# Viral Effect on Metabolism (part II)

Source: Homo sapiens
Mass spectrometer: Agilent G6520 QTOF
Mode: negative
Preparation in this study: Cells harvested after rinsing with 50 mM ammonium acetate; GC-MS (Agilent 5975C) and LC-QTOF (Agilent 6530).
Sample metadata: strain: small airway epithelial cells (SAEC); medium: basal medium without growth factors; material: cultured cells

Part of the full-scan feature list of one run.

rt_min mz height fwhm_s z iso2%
3.41 313.039 2.8e3 60 - -
3.41 194.056 2.5e3 254 - -
3.43 349.204 8.8e3 10 1 -
3.43 330.983 3.3e3 265 - -
3.46 248.973 2.1e4 101 - -
3.46 426.129 6.0e3 52 - -
3.48 134.047 3.5e4 30 - -
3.48 428.128 5.6e3 56 - -
3.48 89.025 3.1e3 74 - -
3.50 245.043 5.1e4 85 - -
3.50 247.045 2.7e4 237 - -
3.50 339.199 3.6e3 13 - -
3.53 427.125 2.4e4 55 - -
3.53 135.049 2.9e3 30 - -
3.55 246.047 4.8e3 82 - -
3.55 283.068 3.0e3 11 - -
3.56 265.148 4.1e4 36 1 7
3.58 429.124 6.9e3 70 - -
3.58 475.224 4.5e3 16 - -
3.58 101.025 4.3e3 72 - -
3.60 280.985 3.6e3 332 - -
3.61 325.184 1.0e4 12 1 7
3.71 311.169 6.9e3 14 1 -
3.90 230.989 4.4e3 280 - -
3.90 311.295 4.1e3 14 1 -
3.93 285.100 2.8e4 485 - -
3.93 249.031 8.5e3 50 - -
4.00 180.992 3.6e3 167 - -
4.10 242.076 5.2e3 21 1 -
4.15 241.073 3.3e4 21 - -
4.15 251.095 3.5e3 18 - -
4.16 283.264 1.7e5 15 1 2
4.20 379.250 3.2e3 18 - -
4.20 330.987 2.6e3 9 - -
4.30 281.248 6.6e3 27 - -
4.31 263.045 3.0e3 69 - -
4.35 271.029 2.8e3 293 - -
4.36 269.248 6.2e3 21 1 -
4.46 255.233 1.4e5 19 1 2
4.56 253.217 4.4e3 247 - -
4.71 241.217 7.1e3 26 1 -
4.75 248.973 3.6e4 115 1 -
4.86 227.202 1.5e4 19 1 -
4.90 275.105 3.2e3 420 - -
4.98 313.217 8.7e3 17 1 -
5.28 345.089 2.8e3 164 - -
5.30 199.170 1.5e4 15 1 -
5.30 303.232 5.8e3 13 1 -
5.30 301.217 3.3e3 24 - -
5.31 263.044 3.0e3 42 - -
5.31 248.049 2.7e3 42 - -
5.33 299.202 1.4e4 15 - -
5.38 300.204 3.8e3 14 - -
5.43 267.154 2.7e3 26 - -
5.46 351.093 4.0e3 351 - -
5.51 339.034 4.1e3 158 - -
5.63 274.054 4.5e3 169 - -
5.65 237.082 3.7e3 15 - -
5.65 248.048 2.6e3 9 - -
5.70 325.021 4.7e3 157 - -
5.81 263.043 2.9e3 16 - -
5.83 171.139 6.8e3 29 - -
5.90 207.070 1.3e5 503 - -
5.98 208.071 1.8e4 505 - -
6.00 157.123 1.2e4 16 1 -
6.00 138.020 4.7e3 14 - -
6.08 211.065 4.3e3 462 - -
6.10 193.054 1.7e4 495 - -
6.10 365.109 3.8e3 232 - -
6.11 291.101 2.7e3 277 - -
6.25 143.108 1.4e4 13 1 -
6.30 286.102 5.1e3 437 - -
6.38 271.084 6.3e3 499 - -
6.43 253.073 9.4e3 457 - -
6.46 225.080 5.5e3 258 1 -
6.55 130.993 5.0e3 56 - -
6.56 61.989 7.7e3 21 - -
6.56 129.092 2.7e3 18 - -
6.61 352.041 2.9e3 13 - -
6.65 372.109 2.8e3 23 - -
6.71 225.108 3.9e3 9 - -
6.73 325.023 2.6e3 6 - -
6.86 263.044 2.6e3 98 - -
6.90 194.056 2.6e3 157 - -
6.95 115.076 5.5e3 17 - -
7.06 231.088 5.4e3 163 - -
7.11 339.034 3.0e3 38 - -
7.33 242.176 3.6e4 15 1 2
7.46 125.040 4.0e3 176 - -
7.48 217.073 9.8e3 165 1 -
7.48 249.032 8.4e3 54 - -
7.68 228.161 6.3e3 16 1 -
7.81 121.030 4.5e3 20 - -
7.86 391.283 6.3e3 18 1 -
7.95 345.089 2.6e3 91 - -
7.96 330.983 3.0e3 193 - -
8.08 161.011 4.1e3 114 - -
8.11 214.145 3.9e3 14 1 -
8.43 128.036 2.7e3 14 - -
8.73 327.016 2.7e3 129 1 -
8.74 274.054 5.4e3 225 - -
8.76 325.021 5.6e3 165 - -
8.76 339.033 4.8e3 99 - -
8.76 263.051 2.7e3 18 - -
8.78 247.044 2.8e4 51 1 -
8.79 261.057 5.4e3 25 - -
8.79 345.089 3.8e3 91 1 -
8.83 307.011 2.7e3 40 - -
8.84 249.033 1.3e4 123 - -
8.86 233.001 3.8e3 32 - -
8.93 139.999 1.3e4 16 - -
8.96 416.269 2.6e3 12 - -
9.13 248.049 2.6e3 16 - -
9.18 180.993 3.8e3 248 - -
9.39 61.989 2.9e3 232 - -
9.68 230.987 3.3e3 19 - -
9.76 438.090 2.6e3 15 1 -
9.81 437.086 1.1e4 15 - -
9.84 233.046 1.3e4 232 - -
9.93 180.998 3.2e3 7 - -
10.04 289.075 3.8e3 146 - -
10.13 223.043 2.9e3 59 - -
10.14 269.044 4.3e3 149 - -
10.18 230.989 3.2e3 42 - -
10.23 163.025 6.5e3 18 - -
10.23 255.027 6.4e3 175 1 -
10.41 249.034 5.9e3 149 - -
10.49 257.046 5.6e3 148 - -
10.49 291.099 2.7e3 110 - -
10.51 249.033 5.7e3 9 1 -
10.51 339.032 3.0e3 151 - -
10.56 141.017 3.4e4 133 - -
10.56 230.988 3.0e3 41 - -
10.68 176.983 9.3e3 126 - -
10.69 116.963 7.2e3 189 - -
10.74 294.903 6.2e3 93 - -
10.74 194.940 3.6e3 205 - -
10.76 156.955 3.8e3 129 - -
10.78 181.001 3.1e3 6 - -
10.79 165.037 3.0e3 10 - -
10.81 228.932 5.7e3 104 - -
10.81 198.966 3.3e3 106 - -
10.86 134.974 2.8e3 167 - -
10.91 180.997 3.3e3 10 - -
10.91 325.024 2.9e3 16 - -
10.91 334.896 2.7e3 92 - -
10.93 204.913 5.8e3 171 - -
10.94 188.939 2.0e4 118 - -
10.94 310.878 2.5e3 74 - -
11.06 180.998 3.1e3 21 - -
11.06 473.283 2.8e3 92 - -
11.16 122.968 1.3e4 160 - -
11.19 98.952 2.7e3 167 - -
11.39 325.021 3.2e3 45 - -
11.46 195.049 3.6e3 14 - -
11.48 180.996 3.1e3 18 - -
11.49 230.987 2.8e3 15 - -
11.64 180.999 2.8e3 5 - -
11.71 202.054 3.7e3 233 - -
11.81 138.943 4.5e3 184 - -
11.83 515.291 2.5e3 48 - -
11.89 325.021 3.5e3 71 - -
11.98 470.254 3.7e3 134 - -
12.11 417.269 2.8e3 128 - -
12.11 180.995 2.8e3 38 - -
12.33 473.284 4.1e3 98 - -
12.41 515.292 2.9e3 48 - -
12.43 253.021 6.8e3 239 - -
12.44 390.252 4.9e3 73 - -
12.48 448.267 2.7e3 90 - -
12.49 196.995 2.9e3 76 - -
12.53 487.282 5.0e3 92 1 -
12.53 432.264 3.1e3 241 - -
12.54 416.269 8.6e3 125 - -
12.54 291.101 2.7e3 77 - -
12.54 463.288 2.5e3 103 - -
12.59 476.328 2.8e3 22 - -
12.59 503.278 2.6e3 80 - -
12.66 434.295 5.9e3 64 - -
12.68 435.283 3.4e3 63 - -
12.71 459.309 5.4e3 84 - -
12.71 607.383 5.2e3 169 - -
12.71 253.069 3.2e3 9 1 -
12.71 408.279 2.9e3 65 - -
12.73 447.273 4.6e3 118 - -
12.73 475.299 2.8e3 84 - -
12.73 414.253 2.6e3 216 - -
12.74 433.295 1.9e4 70 - -
12.74 275.220 6.3e3 69 - -
12.74 449.289 4.0e3 89 - -
12.74 514.297 3.0e3 100 - -
12.76 581.368 9.5e3 97 - -
12.81 233.059 7.4e3 6 - -
12.81 122.977 5.7e3 6 - -
12.81 249.042 4.8e3 5 - -
12.81 209.082 3.1e3 6 - -
12.83 176.057 1.8e4 6 - -
12.83 177.054 7.0e3 6 - -
12.84 207.082 5.7e4 6 - -
12.84 154.958 9.9e3 6 - -
